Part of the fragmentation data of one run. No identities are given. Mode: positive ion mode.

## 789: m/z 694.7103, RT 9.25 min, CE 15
115.088 28
129.103 50
167.081 26
581.153 30
597.030 30
645.362 27
671.083 31
674.592 40
674.668 31
680.339 28
686.120 45
689.029 48
689.360 33
694.708 100

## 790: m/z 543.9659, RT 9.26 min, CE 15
110.074 37
120.081 75
128.053 31
129.067 31
129.102 100
172.074 40
199.109 32
253.091 42
279.155 34
322.131 31
506.294 62
523.613 36
529.826 59
530.324 35

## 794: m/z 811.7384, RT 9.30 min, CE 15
120.080 12
129.104 13
634.318 11
672.114 10
698.043 10
740.004 10
770.155 11
770.390 25
779.881 12
791.724 11
796.694 16
801.331 11
806.405 12
811.732 100

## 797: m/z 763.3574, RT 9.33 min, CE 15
136.076 5
622.027 5
661.847 6
720.329 5
732.581 7
734.129 5
734.321 5
738.668 5
741.853 7
743.336 4
748.525 5
759.052 6
761.111 5
763.355 100

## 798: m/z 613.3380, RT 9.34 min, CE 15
120.082 1
129.102 1
595.718 1
613.338 100

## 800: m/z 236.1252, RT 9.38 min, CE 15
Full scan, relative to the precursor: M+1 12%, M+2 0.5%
101.091 16
112.887 23
123.925 19
125.902 54
132.904 29
136.078 14
140.989 14
141.172 18
150.916 29
155.026 16
192.132 15
216.255 14
222.089 14
236.121 100

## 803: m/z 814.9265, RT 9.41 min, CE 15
110.072 52
159.094 47
461.905 54
623.429 47
753.233 43
756.805 44
760.802 45
771.362 49
780.876 47
783.513 100
789.402 71
789.970 53
805.980 54
808.775 43

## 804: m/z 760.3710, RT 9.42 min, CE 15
110.071 39
120.082 53
129.104 57
136.075 41
136.079 39
138.057 40
141.103 40
641.572 39
728.165 29
743.756 34
749.336 36
752.334 30
756.621 33
760.372 100

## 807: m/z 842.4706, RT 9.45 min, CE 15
201.102 23
670.339 28
727.725 21
753.772 23
770.382 32
778.464 42
780.882 26
784.424 23
790.260 29
812.589 47
827.932 30
834.417 26
838.431 22
842.466 100

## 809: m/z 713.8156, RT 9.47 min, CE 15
129.101 6
136.075 6
141.103 4
226.118 3
450.249 4
591.883 4
677.218 4
698.734 4
701.710 4
706.035 4
706.738 4
708.012 4
709.359 4
713.815 100

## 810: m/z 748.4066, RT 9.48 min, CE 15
110.072 47
120.081 81
129.103 100
231.120 41
555.799 71
571.890 43
676.302 55
692.604 48
710.564 40
720.887 43
729.470 39
743.348 37
743.619 75
748.415 41

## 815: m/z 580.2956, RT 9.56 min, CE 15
110.071 75
112.088 91
120.080 100
129.102 72
169.130 65
183.152 66
227.104 48
339.846 68
477.259 53
497.509 49
516.655 57
531.768 53
572.535 55
576.040 60

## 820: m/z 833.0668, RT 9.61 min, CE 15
110.073 100
120.080 57
129.103 76
167.081 42
199.107 39
697.819 51
815.426 51
817.846 50
818.082 41
826.554 48
827.470 49
828.490 39
831.160 43
833.071 90

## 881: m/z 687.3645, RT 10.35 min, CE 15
110.072 100
120.081 72
129.102 65
136.075 15
183.150 17
211.143 12
217.130 17
233.162 20
266.161 14
481.759 20
482.260 18
482.271 38
541.305 16
589.821 15

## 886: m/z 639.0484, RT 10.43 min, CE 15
120.081 100
185.090 26
196.098 27
201.104 25
217.136 37
233.128 56
284.166 37
371.192 36
468.283 28
482.267 43
556.212 33
594.186 25
600.293 27
613.911 52

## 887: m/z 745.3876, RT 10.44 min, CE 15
110.072 45
120.081 100
129.102 65
233.132 54
437.487 46
516.184 64
559.646 42
579.268 42
645.857 41
690.886 41
702.853 40
738.912 49
742.549 48
745.392 62

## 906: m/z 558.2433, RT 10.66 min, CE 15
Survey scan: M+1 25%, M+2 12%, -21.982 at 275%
540.231 1
541.238 1
558.245 100

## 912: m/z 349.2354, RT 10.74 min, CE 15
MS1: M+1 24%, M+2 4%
115.087 61
129.069 81
136.060 100
154.064 53
155.087 51
157.102 70
159.081 45
164.120 47
164.141 48
165.071 79
171.117 76
171.124 44
220.080 61
270.773 61

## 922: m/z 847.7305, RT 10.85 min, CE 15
120.079 61
129.103 100
136.077 39
401.979 51
680.866 39
691.931 78
787.786 44
792.281 55
795.566 67
809.195 44
818.094 42
823.029 67
841.248 42
842.859 73

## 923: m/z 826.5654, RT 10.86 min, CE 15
195.889 87
216.156 24
233.113 100
274.100 25
285.137 25
344.096 56
655.862 61
671.390 23
728.420 23
752.818 23
767.929 29
774.432 24
787.233 25
796.596 37

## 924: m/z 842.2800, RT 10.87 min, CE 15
227.101 73
491.997 64
538.281 62
575.258 73
576.929 75
621.015 62
674.335 87
695.132 71
717.441 62
758.678 100
775.263 68
790.868 80
808.094 67
832.434 69

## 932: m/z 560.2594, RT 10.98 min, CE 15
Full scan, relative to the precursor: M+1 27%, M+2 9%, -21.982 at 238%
134.871 1
140.871 1
450.983 1
542.249 4
543.254 1
560.260 100

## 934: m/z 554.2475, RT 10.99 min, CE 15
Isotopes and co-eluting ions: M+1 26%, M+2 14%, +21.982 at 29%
155.010 2
205.983 2
429.237 3
482.210 2
500.212 50
501.215 17
502.213 7
518.224 22
519.218 4
520.225 2
536.233 45
537.235 12
537.244 5
554.244 100

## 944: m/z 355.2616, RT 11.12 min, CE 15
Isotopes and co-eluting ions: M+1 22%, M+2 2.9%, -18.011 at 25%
105.070 72
119.086 52
131.086 67
133.102 61
143.085 46
145.101 69
147.116 46
157.101 49
159.116 69
173.133 54
185.133 54
199.148 46
213.162 57
355.261 100

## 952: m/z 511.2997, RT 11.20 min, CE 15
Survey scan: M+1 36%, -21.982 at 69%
184.073 1
189.076 1
481.551 1
511.300 100

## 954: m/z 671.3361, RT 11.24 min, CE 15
121.030 14
126.055 13
138.055 100
139.059 8
144.065 10
167.035 14
168.064 14
186.076 9
204.089 9
290.086 21
366.139 12
429.229 6
497.322 7
671.336 40

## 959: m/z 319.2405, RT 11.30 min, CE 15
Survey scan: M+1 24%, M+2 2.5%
107.049 62
141.070 63
142.078 100
145.104 96
165.072 85
168.094 67
169.099 91
179.085 86
187.151 69
195.117 87
223.143 82
260.919 66
290.238 85
319.237 92

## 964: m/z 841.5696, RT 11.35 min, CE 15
129.103 97
159.092 63
544.263 64
608.627 77
689.404 83
702.359 85
704.566 68
753.044 100
786.473 93
803.402 94
823.919 98
825.161 91
828.531 75
838.771 84

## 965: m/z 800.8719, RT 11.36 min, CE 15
129.104 55
136.076 36
146.982 35
184.074 100
375.321 38
619.466 100
671.271 32
686.836 30
718.681 32
719.541 36
745.418 40
750.747 43
767.271 37
797.796 51

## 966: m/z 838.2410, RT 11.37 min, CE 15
110.073 87
120.077 75
129.102 69
136.075 44
332.128 62
636.849 46
707.389 44
718.600 74
739.689 47
744.829 100
824.963 71
828.022 44
828.561 53
835.173 50

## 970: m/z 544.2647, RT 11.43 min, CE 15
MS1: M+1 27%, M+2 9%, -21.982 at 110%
526.256 2
544.265 100

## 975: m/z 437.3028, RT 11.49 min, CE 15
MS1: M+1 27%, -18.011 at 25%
105.070 42
107.086 38
119.087 85
133.102 70
145.101 100
157.101 51
159.117 71
161.134 32
173.133 75
183.116 31
185.132 53
187.148 95
201.163 32
437.302 77

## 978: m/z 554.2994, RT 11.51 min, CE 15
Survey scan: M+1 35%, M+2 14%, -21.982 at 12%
155.010 63
313.277 30
457.269 53
467.231 44
475.330 53
475.343 59
476.342 49
480.263 66
499.236 31
500.214 40
517.200 60
518.194 100
518.209 58
536.211 37

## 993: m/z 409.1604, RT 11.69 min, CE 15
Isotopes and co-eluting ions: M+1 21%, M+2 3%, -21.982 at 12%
105.070 1
409.160 100

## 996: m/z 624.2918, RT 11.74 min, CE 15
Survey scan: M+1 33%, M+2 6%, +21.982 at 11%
203.049 39
265.011 54
283.018 78
341.298 59
341.309 58
342.300 32
342.308 100
443.251 82
443.261 51
444.259 52
461.258 61
527.385 51
570.599 27
588.371 55

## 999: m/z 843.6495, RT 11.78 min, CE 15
120.080 100
129.104 63
172.116 57
184.071 47
217.136 53
258.107 40
629.369 39
661.484 35
763.286 44
785.449 58
805.965 87
825.798 38
840.244 59
841.063 49

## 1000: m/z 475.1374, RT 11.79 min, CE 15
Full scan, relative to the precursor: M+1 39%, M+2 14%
119.086 4
126.025 3
131.021 4
145.102 4
155.013 3
185.131 4
193.029 4
197.132 4
213.162 4
282.985 3
297.115 4
313.212 3
394.799 3
475.137 100

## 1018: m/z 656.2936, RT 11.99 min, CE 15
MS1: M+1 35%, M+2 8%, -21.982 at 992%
160.150 72
175.014 22
210.930 22
334.957 22
390.991 76
479.310 100
480.310 28
480.320 31
481.327 24
482.284 43
515.169 22
527.250 31
536.222 22
656.290 66

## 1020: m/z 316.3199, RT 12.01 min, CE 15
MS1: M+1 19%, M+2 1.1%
105.070 89
117.070 62
127.056 55
131.083 55
147.081 67
154.068 55
161.098 65
165.071 100
165.092 75
181.102 67
183.081 75
194.979 78
209.130 92
316.317 97

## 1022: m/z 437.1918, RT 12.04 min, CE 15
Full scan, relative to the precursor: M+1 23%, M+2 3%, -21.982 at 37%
303.120 1
437.192 100

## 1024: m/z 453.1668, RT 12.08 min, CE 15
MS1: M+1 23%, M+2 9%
105.071 9
117.072 16
121.099 11
145.103 19
156.094 13
157.065 9
173.128 11
192.108 10
195.212 12
199.146 10
279.129 10
309.249 12
414.144 11
453.166 100

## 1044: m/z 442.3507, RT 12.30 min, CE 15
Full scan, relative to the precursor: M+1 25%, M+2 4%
105.071 44
109.066 38
117.070 58
133.105 58
135.116 52
145.099 61
147.081 46
161.133 55
169.106 50
183.116 43
184.071 72
203.176 58
232.093 42
442.354 100

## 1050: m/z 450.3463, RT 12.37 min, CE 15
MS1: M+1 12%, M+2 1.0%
104.108 2
107.085 3
121.101 3
135.116 3
149.134 2
155.010 3
178.965 2
219.210 2
280.260 18
280.268 5
281.267 4
311.257 100
312.259 15
450.353 3

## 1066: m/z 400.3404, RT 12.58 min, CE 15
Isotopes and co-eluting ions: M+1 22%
129.064 50
132.013 26
139.002 30
177.094 54
183.117 39
184.073 43
252.088 37
276.050 26
283.019 30
283.265 100
300.233 30
311.315 29
312.291 29
316.124 26

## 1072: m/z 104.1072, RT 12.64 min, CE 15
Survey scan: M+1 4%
104.107 100

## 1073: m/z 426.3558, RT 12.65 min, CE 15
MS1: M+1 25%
109.101 12
125.001 13
144.105 25
158.916 7
181.099 9
182.109 8
184.072 12
184.188 8
251.200 8
255.065 7
266.112 8
309.276 14
309.284 10
426.360 100

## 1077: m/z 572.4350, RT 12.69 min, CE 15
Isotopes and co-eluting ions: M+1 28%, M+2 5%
104.107 22
105.111 5
125.000 20
126.004 1
133.087 2
166.063 5
184.073 100
185.077 23
186.078 7
215.128 2
283.262 2
553.347 8
554.347 5
555.407 2

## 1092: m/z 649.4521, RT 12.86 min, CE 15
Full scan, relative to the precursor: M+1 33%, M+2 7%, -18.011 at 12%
125.000 64
154.865 32
179.035 35
184.073 99
188.036 32
339.112 48
396.999 38
408.270 52
418.367 100
424.932 72
449.239 31
490.415 36
557.130 33
558.308 35

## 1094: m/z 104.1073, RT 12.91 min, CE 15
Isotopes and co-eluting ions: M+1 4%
99.993 32
99.997 100
100.068 55
100.078 44
100.086 40
100.095 43
100.108 61
100.113 44
101.026 85
102.069 82
102.076 40
102.081 60
102.088 41
102.112 61

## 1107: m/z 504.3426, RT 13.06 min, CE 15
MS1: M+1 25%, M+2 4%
104.108 19
125.000 7
146.981 2
163.016 8
166.062 1
184.073 2
309.276 2
401.242 2
445.267 100
446.271 21
447.263 1
447.276 2
504.342 60

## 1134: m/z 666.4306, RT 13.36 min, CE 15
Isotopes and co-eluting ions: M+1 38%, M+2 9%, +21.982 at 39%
120.967 8
184.074 18
228.084 14
290.040 19
341.303 32
443.252 30
461.262 100
462.266 24
504.303 14
546.314 10
630.322 9
630.336 41
631.339 12
648.344 8

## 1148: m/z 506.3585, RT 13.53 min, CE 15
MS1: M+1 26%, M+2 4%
106.989 2
125.000 12
136.999 2
163.016 15
164.019 1
166.063 4
181.026 2
184.074 2
311.292 2
311.299 1
447.285 14
448.288 3
462.268 1
506.358 100

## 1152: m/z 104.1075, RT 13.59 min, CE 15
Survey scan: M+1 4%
104.105 100

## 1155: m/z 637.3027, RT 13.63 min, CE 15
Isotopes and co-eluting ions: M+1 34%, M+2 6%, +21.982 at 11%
141.070 3
147.117 6
239.046 4
337.022 43
338.026 5
393.085 19
469.116 13
470.118 3
525.178 48
526.181 12
581.240 100
582.244 30
583.246 4
637.302 32

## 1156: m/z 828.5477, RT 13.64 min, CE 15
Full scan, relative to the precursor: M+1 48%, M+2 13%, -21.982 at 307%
146.982 7
184.073 10
441.236 2
513.235 3
623.500 9
624.504 5
645.482 100
646.486 47
647.488 9
769.474 52
770.477 26
771.480 5
828.547 93

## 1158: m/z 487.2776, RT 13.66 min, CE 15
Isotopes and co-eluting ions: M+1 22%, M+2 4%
146.982 8
176.992 1
341.303 21
342.307 5
342.314 1
363.284 1
443.254 3
445.259 1
445.270 2
446.273 1
487.277 100

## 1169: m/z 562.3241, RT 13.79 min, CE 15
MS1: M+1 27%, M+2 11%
104.108 100
184.073 14
341.302 13
356.320 11
431.220 30
445.228 12
489.223 26
502.294 14
503.247 77
503.258 42
503.303 13
504.252 63
505.251 36
562.324 53

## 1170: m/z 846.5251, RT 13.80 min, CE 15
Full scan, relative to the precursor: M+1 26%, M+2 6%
184.074 11
624.504 4
661.462 4
662.462 10
663.454 4
663.492 5
667.466 4
785.447 14
786.451 80
787.452 66
788.452 21
789.456 5
844.519 13
846.526 100

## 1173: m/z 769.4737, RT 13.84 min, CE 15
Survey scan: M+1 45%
125.000 4
131.085 1
146.982 11
184.074 41
441.231 1
513.236 3
623.500 9
624.507 4
627.537 3
645.482 100
646.486 49
647.490 10
648.490 2
769.474 50

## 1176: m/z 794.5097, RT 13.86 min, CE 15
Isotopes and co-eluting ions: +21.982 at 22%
146.982 10
184.073 100
611.461 52
611.497 14
612.459 10
613.475 25
671.497 62
672.501 24
735.426 18
735.439 30
735.493 9
736.437 16
736.454 15
794.511 62

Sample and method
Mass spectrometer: Waters SYNAPT G2-S
